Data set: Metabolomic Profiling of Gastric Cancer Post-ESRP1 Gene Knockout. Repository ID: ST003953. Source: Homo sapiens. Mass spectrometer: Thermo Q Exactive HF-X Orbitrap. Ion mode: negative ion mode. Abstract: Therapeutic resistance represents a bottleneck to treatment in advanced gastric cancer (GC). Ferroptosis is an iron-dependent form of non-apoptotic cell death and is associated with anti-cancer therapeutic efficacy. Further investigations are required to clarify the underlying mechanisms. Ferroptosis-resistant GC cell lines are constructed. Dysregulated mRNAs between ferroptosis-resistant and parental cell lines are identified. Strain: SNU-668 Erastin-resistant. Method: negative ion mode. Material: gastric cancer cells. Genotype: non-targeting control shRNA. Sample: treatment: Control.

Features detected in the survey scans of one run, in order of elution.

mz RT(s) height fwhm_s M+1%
80.974 152 1.1e6 3 -
235.926 152 5.9e5 65 -
130.086 153 1.6e6 4 -
190.928 153 6.0e5 64 -
203.004 154 7.7e5 69 -
174.955 154 1.6e6 65 -
111.019 154 1.6e6 1 -
91.019 154 6.4e5 2 -
87.008 154 6.0e5 9 -
223.848 154 4.5e5 65 -
96.968 155 3.4e6 3 -
207.931 155 8.9e5 67 -
78.958 155 8.0e5 15 -
89.007 156 5.3e5 1 -
130.086 157 1.6e6 2 -
89.039 157 5.7e5 5 -
80.974 157 1.1e6 5 -
164.926 157 7.8e5 83 -
90.027 158 1.2e6 2 -
80.974 158 1.1e6 1 -
133.013 158 3.2e5 11 -
221.851 158 4.8e5 65 -
120.954 158 4.0e5 34 -
96.968 159 3.1e6 5 -
91.004 159 7.4e5 2 -
130.983 159 7.9e5 15 -
130.086 159 1.6e6 4 -
225.897 160 4.0e5 70 -
201.124 160 3.4e5 9 -
90.999 160 2.8e5 2 -
90.027 160 1.1e6 71 -
90.986 161 6.4e5 6 -
91.018 161 6.5e5 6 -
130.983 161 7.8e5 3 -
80.974 162 1.1e6 5 -
87.008 162 5.8e5 85 -
497.568 163 3.1e5 3 -
631.077 163 2.8e5 6 40
642.091 163 3.2e5 5 -
96.968 164 2.9e6 4 -
130.983 164 9.2e5 4 -
187.108 164 9.6e5 8 -
630.577 164 4.7e5 4 -
642.584 165 4.9e5 4 -
91.004 165 5.8e5 2 -
437.582 166 2.9e5 3 -
578.588 166 2.8e5 2 -
509.573 166 3.5e5 4 44
662.094 166 3.0e5 4 68
501.576 166 3.4e5 3 -
654.097 166 3.5e5 5 -
96.969 167 2.3e6 1 -
102.956 167 1.2e6 18 -
130.086 167 2.0e6 2 -
426.560 167 4.9e5 2 30
316.151 168 4.6e5 8 -
438.073 168 5.3e5 3 -
878.909 168 3.4e5 3 85
590.594 168 5.1e5 3 66
579.080 169 5.8e5 4 69
357.089 169 2.1e6 6 14
254.080 169 4.6e5 6 -
602.108 169 3.6e5 2 -
227.103 170 1.8e6 7 -
221.093 170 1.5e6 6 -
313.089 170 2.8e5 7 -
130.086 170 2.3e6 9 -
267.096 170 7.8e5 7 -
276.062 170 3.6e5 6 -
676.269 170 3.4e5 4 45
146.081 170 3.6e5 5 -
286.091 170 2.9e5 5 -
91.018 171 6.4e5 3 -
92.927 171 1.2e6 25 -
120.954 171 5.1e5 11 -
602.600 171 3.5e5 2 43
91.007 171 2.9e5 1 -
344.182 171 4.5e5 3 -
96.968 172 2.5e6 4 -
610.597 173 3.2e5 5 -
80.974 173 1.2e6 10 -
94.924 173 9.1e5 39 -
259.130 173 8.3e5 6 11
90.987 174 6.2e5 2 -
90.999 174 2.8e5 2 -
273.109 174 1.6e6 6 -
130.983 174 9.5e5 12 -
90.986 175 5.9e5 2 -
178.977 176 9.0e5 63 -
90.999 176 3.1e5 4 -
392.157 176 5.0e5 4 17
91.019 177 6.9e5 4 -
450.162 177 4.6e5 4 33
80.974 177 1.3e6 4 -
315.167 177 7.1e5 5 15
345.177 177 3.5e5 5 -
80.974 178 1.2e6 1 -
90.987 178 6.7e5 2 -
488.697 178 3.4e5 3 39
302.135 178 3.3e5 4 -
151.025 178 1.3e6 3 -
91.004 178 6.9e5 1 -
117.055 178 4.5e5 8 -
221.842 178 3.0e5 57 -
708.123 178 2.8e5 4 -
134.894 178 7.8e5 17 -
96.969 178 2.2e6 1 -
130.086 178 1.5e6 1 -
149.027 178 1.1e6 7 -
359.157 178 4.3e5 4 16
102.956 179 1.5e6 12 -
91.004 180 5.7e5 1 -
215.868 180 1.4e6 68 -
163.896 180 4.2e5 34 -
90.987 180 6.7e5 3 -
89.008 180 5.0e5 4 -
89.039 181 4.7e5 2 -
219.845 181 4.5e5 58 -
229.155 181 3.0e5 4 -
92.927 181 1.5e6 11 -
358.198 181 2.9e5 4 -
180.899 182 2.9e5 80 -
244.130 182 1.5e6 5 11
96.969 182 2.0e6 1 -
90.987 182 6.6e5 2 -
383.051 182 4.8e5 16 -
130.983 183 1.1e6 15 -
91.019 183 6.1e5 3 -
656.598 183 2.9e5 3 41
96.968 183 2.1e6 2 -
203.844 183 3.4e5 63 -
382.550 183 1.9e6 18 -
259.816 183 8.0e5 68 -
160.975 183 1.5e6 53 -
170.870 183 2.9e5 53 -
92.927 183 1.5e6 4 -
216.937 183 5.9e5 33 -
227.140 183 3.1e5 6 -
217.865 184 9.7e5 64 -
218.934 184 3.1e5 24 -
316.151 184 3.0e5 6 -
80.974 184 1.4e6 7 -
96.969 185 2.1e6 2 -
80.974 186 1.4e6 1 -
371.193 186 4.5e5 3 -
382.100 186 2.5e6 3 18
102.956 186 1.5e6 4 -
264.927 186 5.7e5 21 -
151.947 186 2.9e5 19 -
152.943 187 3.5e5 24 -
92.927 187 1.6e6 1 -
91.018 187 7.0e5 5 -
91.005 187 5.6e5 2 -
89.039 187 4.9e5 7 -
80.974 187 1.5e6 3 -
179.841 187 5.0e5 80 -
332.146 187 3.1e5 9 -
274.141 187 3.0e5 4 -
145.050 188 4.8e5 5 -
189.870 188 4.0e5 66 -
92.927 188 1.5e6 1 -
262.930 188 8.8e5 21 -
90.987 188 6.5e5 2 -
187.873 188 5.6e5 66 -
274.956 188 3.1e5 25 -
415.231 188 1.5e6 4 20
122.951 188 3.0e5 24 -
254.898 189 5.9e5 14 -
177.844 189 4.9e5 68 -
110.925 189 4.9e5 20 -
140.917 189 1.9e6 23 -
278.114 189 6.4e5 4 20
90.986 189 6.0e5 2 -
155.910 189 4.6e5 15 -
139.921 189 3.8e5 22 -
96.968 189 2.0e6 3 -
252.901 189 6.5e5 15 -
90.999 189 2.8e5 4 -
149.950 189 8.3e5 25 -
128.891 189 6.0e5 21 -
157.907 189 3.7e5 15 -
102.956 189 1.5e6 18 -
272.959 190 1.1e6 28 -
130.888 190 6.5e5 15 -
257.819 190 2.4e6 69 -
255.822 190 2.3e6 70 -
80.974 190 1.4e6 1 -
209.833 190 1.4e6 68 -
175.968 190 6.3e5 23 -
279.920 190 3.4e5 7 -
298.141 190 2.9e5 4 -
132.885 190 2.8e5 14 -
138.920 190 2.6e6 23 -
92.927 190 1.7e6 3 -
226.966 190 7.3e5 53 -
120.954 190 6.8e5 23 17
165.939 190 5.9e5 17 16
142.914 190 5.7e5 21 -
114.988 190 3.0e5 26 -
182.929 190 2.8e5 11 -
112.922 190 4.0e5 19 -
747.354 191 8.0e5 3 36
690.332 191 3.1e5 2 30
171.011 191 8.7e5 9 -
221.093 191 5.5e5 4 -
336.120 191 8.2e5 3 19
155.865 191 6.4e5 28 -
197.902 191 4.4e5 68 -
392.157 192 3.7e5 4 -
229.155 192 3.2e5 4 -
163.839 192 1.0e6 27 -
80.974 192 1.5e6 3 -
96.968 192 2.0e6 10 -
165.836 192 8.1e5 28 -
335.136 192 6.5e5 4 18
92.927 193 2.1e6 2 -
317.062 193 2.9e6 3 23
307.034 193 2.1e6 3 18
271.070 193 1.9e6 4 15
297.005 193 1.2e6 3 23
465.117 193 1.0e6 3 37
91.018 193 6.6e5 1 -
142.065 193 5.9e5 4 -
475.146 193 4.9e5 2 35
249.088 193 4.6e5 3 -
91.006 193 3.1e5 2 -
116.049 193 2.0e6 2 -
239.059 193 7.4e5 3 14
363.924 193 5.6e5 2 17
356.182 193 2.8e5 5 -
261.041 193 1.8e6 4 13
407.172 193 4.8e5 2 20
429.153 193 4.1e5 2 28
277.015 193 3.5e5 4 -
227.103 194 2.0e6 4 13
119.946 194 1.4e6 9 -
470.096 194 6.5e5 3 45
235.108 194 3.2e5 3 -
460.068 195 1.2e6 3 32
259.076 195 4.3e5 4 -
200.037 195 4.1e5 1 -
369.033 195 3.2e5 2 -
367.037 195 7.3e5 3 -
373.172 195 5.2e5 8 -
134.894 195 2.7e6 20 -
146.965 195 1.8e6 20 -
331.060 195 7.7e5 3 -
315.012 195 3.7e5 9 -
394.055 195 2.8e5 3 -
151.025 196 1.9e6 25 -
267.023 196 6.0e5 6 -
623.131 196 3.6e5 3 37
259.985 196 3.3e5 5 -
234.009 196 3.3e6 4 11
255.991 196 2.8e6 6 -
325.902 196 1.4e6 5 -
279.039 196 1.1e6 11 -
621.081 196 5.3e5 2 -
328.187 196 4.9e5 3 -
327.899 196 4.7e5 5 -
322.897 196 4.1e5 8 -
281.036 196 4.0e5 10 -
89.009 196 3.8e5 4 -
280.955 196 3.8e5 4 -
99.925 196 3.2e5 12 -
482.037 196 2.9e5 4 -
174.040 196 2.8e5 7 -
162.055 196 3.2e6 4 -
455.018 196 3.0e6 5 -
323.905 196 1.6e6 5 -
419.054 196 1.3e6 4 26
618.081 196 1.1e6 3 42
397.072 196 9.2e5 3 20
328.900 196 8.9e5 7 -
117.018 196 7.3e5 12 -
199.029 196 6.2e5 2 -
469.041 196 5.0e5 4 -
327.990 196 4.5e5 9 -
283.010 196 3.9e5 5 -
481.024 196 3.4e5 2 -
265.119 196 3.1e5 3 -
319.096 196 2.8e5 4 -
457.015 196 3.5e6 4 31
244.038 196 1.9e6 4 -
148.043 196 1.3e6 5 -
246.035 196 5.5e5 4 -
228.027 196 4.9e5 4 -
317.961 196 3.8e5 8 -
302.135 196 3.8e5 3 -
488.966 196 3.7e5 4 -
465.047 197 2.6e6 4 35
226.031 197 1.2e6 4 -
253.050 197 8.2e5 3 -
622.075 197 5.2e5 3 52
523.005 197 4.1e5 4 42
199.975 197 4.1e5 4 -
238.003 197 3.6e5 5 -
125.015 197 3.1e5 3 -
491.964 197 2.8e5 2 -
191.053 197 2.8e5 4 -
146.064 197 2.8e5 4 -
130.086 197 1.9e6 32 -
257.988 197 1.9e6 6 -
268.017 197 1.7e6 6 11
183.002 197 1.7e6 4 -
142.050 197 1.2e6 4 -
326.903 197 1.1e6 6 -
456.020 197 1.1e6 4 -
200.038 197 7.5e5 1 -
163.059 197 3.9e5 4 -
256.994 197 3.4e5 5 -
461.010 197 2.9e5 4 -
122.893 197 9.0e5 89 -
468.046 197 6.5e5 4 -
271.965 197 4.7e5 5 -
330.897 197 3.3e5 6 -
200.038 197 6.5e5 3 -
248.013 197 5.3e5 5 -
281.994 197 5.0e5 6 -
525.002 197 4.6e5 5 38
258.041 197 3.6e5 4 -
361.874 197 3.1e5 9 -
314.010 198 1.9e6 11 -
302.986 198 6.3e5 14 -
304.983 198 4.4e5 11 -
329.003 198 3.9e5 10 -
324.894 198 3.5e5 8 -
362.139 198 2.9e5 3 -
358.874 198 2.2e6 9 -
362.868 198 1.4e6 9 -
197.979 198 1.3e6 2 -
136.891 198 9.4e5 19 -
330.167 198 7.3e5 3 18
199.029 198 5.3e5 2 -
135.894 198 3.8e5 13 -
200.079 198 3.8e5 2 -
272.161 198 2.9e5 3 -
360.871 198 2.8e6 9 -
316.151 198 8.0e5 9 -
346.161 198 7.9e5 8 -
279.098 198 3.4e6 4 15
181.050 198 1.5e6 4 11
261.088 198 1.1e6 4 15
116.049 198 8.1e5 3 -
278.114 198 7.7e5 4 -
359.139 198 5.4e5 4 -
160.935 198 4.9e5 10 -
301.080 198 4.4e5 4 -
364.865 198 3.5e5 9 -
172.829 198 2.9e5 6 -
301.984 199 3.2e6 14 -
198.027 199 1.5e6 3 -
292.957 199 3.6e5 14 -
303.981 199 2.5e6 13 -
92.927 199 1.9e6 2 -
295.949 199 9.7e5 13 -
333.091 199 3.4e5 4 -
320.971 199 3.3e5 13 -
332.059 199 2.3e6 3 13
119.946 199 1.4e6 6 -
134.046 199 7.1e5 3 -
387.188 199 7.0e5 4 18
359.077 199 3.3e5 2 -
495.172 199 2.8e5 3 -
293.952 200 2.2e6 16 -
291.955 200 2.0e6 15 -
158.081 200 1.1e6 4 9
305.978 200 6.2e5 12 -
393.141 200 3.8e5 3 -
80.974 200 1.7e6 7 -
90.986 200 7.5e5 2 -
342.087 200 6.8e5 2 -
380.000 200 3.3e5 10 -
371.968 200 3.8e5 13 -
168.835 200 3.3e5 17 -
369.971 201 4.8e5 15 -
130.983 201 8.0e5 4 -
198.085 201 4.9e5 4 -
89.008 201 4.0e5 1 -
259.112 201 3.2e5 3 -
318.974 201 5.0e5 15 -
294.954 201 4.3e5 14 -
261.137 202 1.9e6 13 15
374.156 202 7.0e5 5 18
291.098 203 3.7e5 3 -
89.039 203 4.1e5 4 -
263.134 203 6.9e5 10 20
288.156 203 4.4e5 10 -
167.833 203 3.0e5 12 -
92.927 204 2.3e6 2 -
271.166 204 8.9e5 13 -
144.922 204 3.7e5 36 -
366.130 204 4.9e5 3 22
192.975 204 3.1e5 17 -
92.927 204 2.2e6 2 -
213.889 204 3.4e5 16 -
120.954 205 6.7e5 6 -
316.151 205 6.3e5 3 21
130.983 205 9.6e5 4 -
89.039 205 3.8e5 2 -
